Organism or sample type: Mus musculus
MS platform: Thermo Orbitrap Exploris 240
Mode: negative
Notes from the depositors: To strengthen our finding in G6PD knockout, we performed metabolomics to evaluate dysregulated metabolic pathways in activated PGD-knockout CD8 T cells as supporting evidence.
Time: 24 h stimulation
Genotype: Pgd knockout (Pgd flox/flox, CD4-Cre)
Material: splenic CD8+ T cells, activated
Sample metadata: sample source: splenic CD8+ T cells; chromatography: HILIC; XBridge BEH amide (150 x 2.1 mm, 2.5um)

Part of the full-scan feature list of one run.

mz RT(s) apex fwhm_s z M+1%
660.455 950 1.4e5 29 - -
633.979 950 1.4e5 21 - -
835.941 950 1.2e5 23 - -
692.974 950 1.2e5 16 - -
951.929 950 1.1e5 6 - -
742.959 950 8.2e4 5 - -
75.663 950 7.8e4 14 - -
347.018 951 3.4e5 33 - -
582.968 951 2.7e5 12 - -
484.466 951 1.5e5 5 - -
607.973 951 1.4e5 26 - -
672.945 951 1.1e5 15 - -
636.994 951 1.0e5 17 - -
563.956 951 9.9e4 6 - -
553.947 951 9.0e4 5 - -
710.967 951 8.7e4 6 - -
764.940 951 6.5e4 7 - -
557.954 952 6.6e5 33 - -
868.926 952 4.5e5 30 - -
182.013 952 3.5e5 42 - -
733.941 952 3.5e5 29 - -
550.949 952 3.3e5 18 - -
775.443 952 1.9e5 25 - -
265.017 952 1.9e5 7 - -
546.975 952 1.9e5 17 - -
541.966 952 1.7e5 20 - -
630.933 952 1.2e5 4 - -
590.942 952 1.2e5 5 - -
635.964 952 9.4e4 4 - -
709.938 952 8.8e4 6 - -
242.965 952 8.6e4 7 - -
422.967 952 8.1e4 5 - -
638.948 953 6.2e5 36 - -
786.923 953 5.9e5 33 1 19
720.951 953 5.7e5 34 - -
704.920 953 4.7e5 10 1 12
463.969 953 3.3e5 32 - -
577.950 953 3.1e5 29 - -
306.019 953 2.9e5 31 - -
536.948 953 2.9e5 6 - -
468.945 953 2.6e5 20 - -
346.009 953 2.4e5 38 - -
494.969 953 2.2e5 9 - -
712.935 953 1.9e5 5 - -
411.981 953 1.8e5 39 - -
428.013 953 1.5e5 35 - -
492.948 953 1.2e5 12 - -
517.452 953 1.2e5 5 - -
548.929 953 1.0e5 4 - -
221.031 953 7.9e4 6 - -
141.061 953 7.8e4 6 - -
508.938 953 7.4e4 4 - -
176.984 954 4.8e5 4 - -
622.916 954 4.0e5 5 - -
556.944 954 3.9e5 5 - -
386.942 954 2.6e5 7 - -
744.912 954 2.4e5 6 1 58
662.909 954 2.0e5 9 - -
528.932 954 1.7e5 8 - -
569.934 954 1.7e5 7 - -
264.008 954 1.6e5 10 - -
454.944 954 1.5e5 5 - -
495.946 954 1.4e5 7 - -
728.882 954 1.4e5 4 - -
487.930 954 1.3e5 4 - -
278.987 954 1.1e5 8 - -
172.958 955 8.6e5 4 - -
196.994 955 4.6e5 4 - -
474.941 955 3.5e5 4 - -
540.913 955 3.3e5 4 - -
392.937 955 3.2e5 5 - -
147.947 955 1.8e5 153 - -
564.874 955 1.7e5 4 - -
344.957 955 1.7e5 6 - -
646.878 955 1.6e5 4 - -
580.905 955 1.3e5 4 - -
436.927 955 9.7e4 5 - -
492.907 955 9.1e4 4 - -
470.924 955 8.6e4 4 - -
466.953 955 7.6e4 3 - -
384.949 955 7.5e4 5 - -
329.980 955 7.4e4 4 - -
232.965 955 7.1e4 4 - -
280.969 955 4.3e4 4 - -
310.935 956 5.5e5 4 - -
200.955 956 3.8e5 16 - -
156.991 956 2.9e5 20 - -
304.940 956 2.5e5 5 - -
376.905 956 2.4e5 4 - -
262.955 956 2.1e5 7 - -
458.909 956 1.7e5 4 - -
258.987 956 1.6e5 11 - -
116.929 956 1.3e5 22 - -
416.898 956 1.1e5 3 - -
306.919 956 1.0e5 7 - -
482.871 956 9.9e4 3 - -
388.921 956 9.2e4 4 - -
410.903 956 8.4e4 4 - -
354.923 956 8.0e4 4 - -
302.948 956 7.6e4 5 - -
